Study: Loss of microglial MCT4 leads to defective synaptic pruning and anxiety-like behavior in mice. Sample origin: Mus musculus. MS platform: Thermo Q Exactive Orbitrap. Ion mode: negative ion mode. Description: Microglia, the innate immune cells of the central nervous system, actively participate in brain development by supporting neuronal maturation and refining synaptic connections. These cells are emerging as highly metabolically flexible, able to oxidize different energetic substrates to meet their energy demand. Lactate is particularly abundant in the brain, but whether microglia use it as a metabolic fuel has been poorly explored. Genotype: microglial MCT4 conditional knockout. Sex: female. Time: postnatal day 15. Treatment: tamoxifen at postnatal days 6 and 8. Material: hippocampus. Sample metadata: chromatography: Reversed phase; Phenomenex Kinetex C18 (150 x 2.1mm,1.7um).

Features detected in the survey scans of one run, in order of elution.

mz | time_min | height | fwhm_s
127.896 | 1.92 | 2.1e4 | 9
132.866 | 1.92 | 2.0e4 | 9
105.959 | 1.92 | 2.0e4 | 15
750.527 | 1.92 | 1.6e4 | 9
371.083 | 1.92 | 1.6e4 | 11
792.569 | 1.92 | 1.6e4 | 9
296.085 | 1.92 | 1.2e4 | 9
778.551 | 1.92 | 8.7e3 | 11
409.236 | 1.92 | 8.6e3 | 2
447.171 | 1.92 | 8.3e3 | 10
279.091 | 1.92 | 7.9e3 | 9
355.107 | 1.92 | 6.1e3 | 14
723.516 | 1.92 | 5.9e3 | 6
273.134 | 1.92 | 5.7e3 | 6
119.016 | 1.92 | 5.6e3 | 5
359.101 | 1.92 | 5.6e3 | 3
129.018 | 1.92 | 5.1e3 | 9
337.205 | 1.93 | 7.0e4 | 2
307.194 | 1.93 | 6.7e4 | 2
708.347 | 1.93 | 2.9e4 | 4
215.165 | 1.93 | 1.8e4 | 4
804.575 | 1.93 | 1.1e4 | 12
403.195 | 1.93 | 9.8e3 | 3
269.175 | 1.93 | 5.3e3 | 4
152.034 | 1.94 | 1.9e4 | 3
341.091 | 1.94 | 4.5e3 | 9
776.545 | 1.95 | 7.8e4 | 12
321.210 | 1.95 | 6.3e4 | 2
826.560 | 1.95 | 6.1e4 | 12
864.576 | 1.95 | 5.5e4 | 14
429.180 | 1.95 | 5.2e4 | 11
866.591 | 1.95 | 5.0e4 | 15
446.170 | 1.95 | 4.5e4 | 8
329.288 | 1.95 | 3.4e4 | 10
852.575 | 1.95 | 3.4e4 | 11
850.560 | 1.95 | 3.1e4 | 11
311.117 | 1.95 | 3.1e4 | 8
417.211 | 1.95 | 2.7e4 | 2
764.547 | 1.95 | 2.5e4 | 6
367.160 | 1.95 | 2.0e4 | 15
816.575 | 1.95 | 2.0e4 | 14
524.299 | 1.95 | 2.0e4 | 3
818.591 | 1.95 | 1.9e4 | 15
802.560 | 1.95 | 1.7e4 | 10
722.513 | 1.95 | 1.3e4 | 16
353.216 | 1.95 | 1.2e4 | 3
844.607 | 1.95 | 1.2e4 | 7
582.377 | 1.95 | 1.1e4 | 6
297.082 | 1.95 | 8.7e3 | 7
375.166 | 1.95 | 8.3e3 | 6
890.591 | 1.95 | 7.9e3 | 15
149.993 | 1.95 | 7.7e3 | 10
227.201 | 1.95 | 6.6e3 | 5
830.591 | 1.95 | 6.6e3 | 5
833.516 | 1.95 | 5.1e3 | 8
213.015 | 1.95 | 4.8e3 | 9
87.842 | 1.95 | 4.4e3 | 9
359.262 | 1.95 | 4.3e3 | 10
243.123 | 1.95 | 4.3e3 | 6
413.166 | 1.95 | 4.2e3 | 11
371.226 | 1.95 | 3.9e3 | 6
375.259 | 1.95 | 3.7e3 | 7
425.130 | 1.95 | 3.6e3 | 7
916.470 | 1.96 | 7.1e4 | 2
834.529 | 1.96 | 4.6e4 | 11
810.529 | 1.96 | 9.0e3 | 10
155.107 | 1.96 | 8.6e3 | 9
854.497 | 1.96 | 6.7e3 | 8
282.207 | 1.97 | 5.2e4 | 6
271.191 | 1.97 | 7.2e3 | 3
229.180 | 1.97 | 5.9e3 | 5
297.243 | 1.97 | 4.9e3 | 2
371.138 | 1.97 | 4.8e4 | 14
221.103 | 1.97 | 4.0e4 | 14
391.288 | 1.97 | 1.0e4 | 17
524.278 | 1.97 | 9.6e3 | 7
437.267 | 1.97 | 8.4e3 | 6
634.336 | 1.97 | 6.8e3 | 2
876.575 | 1.97 | 6.4e3 | 8
421.262 | 1.97 | 5.5e3 | 8
552.273 | 1.97 | 5.2e3 | 7
521.119 | 1.97 | 3.3e3 | 5
760.516 | 1.97 | 3.1e3 | 4
323.223 | 1.98 | 9.4e4 | 4
554.346 | 1.98 | 7.0e4 | 3
540.330 | 1.98 | 3.6e4 | 3
832.513 | 1.98 | 9.0e3 | 11
299.186 | 1.98 | 8.9e3 | 3
227.165 | 1.98 | 7.2e3 | 10
480.309 | 1.98 | 5.6e3 | 5
385.172 | 1.98 | 2.8e3 | 7
405.268 | 1.99 | 4.7e4 | 2
882.528 | 2.00 | 2.1e4 | 12
816.532 | 2.00 | 5.8e3 | 10
366.165 | 2.01 | 4.1e4 | 15
443.195 | 2.01 | 3.8e4 | 14
383.174 | 2.01 | 2.9e4 | 12
281.124 | 2.01 | 1.6e4 | 14
878.498 | 2.01 | 1.3e4 | 10
503.162 | 2.01 | 9.3e3 | 17
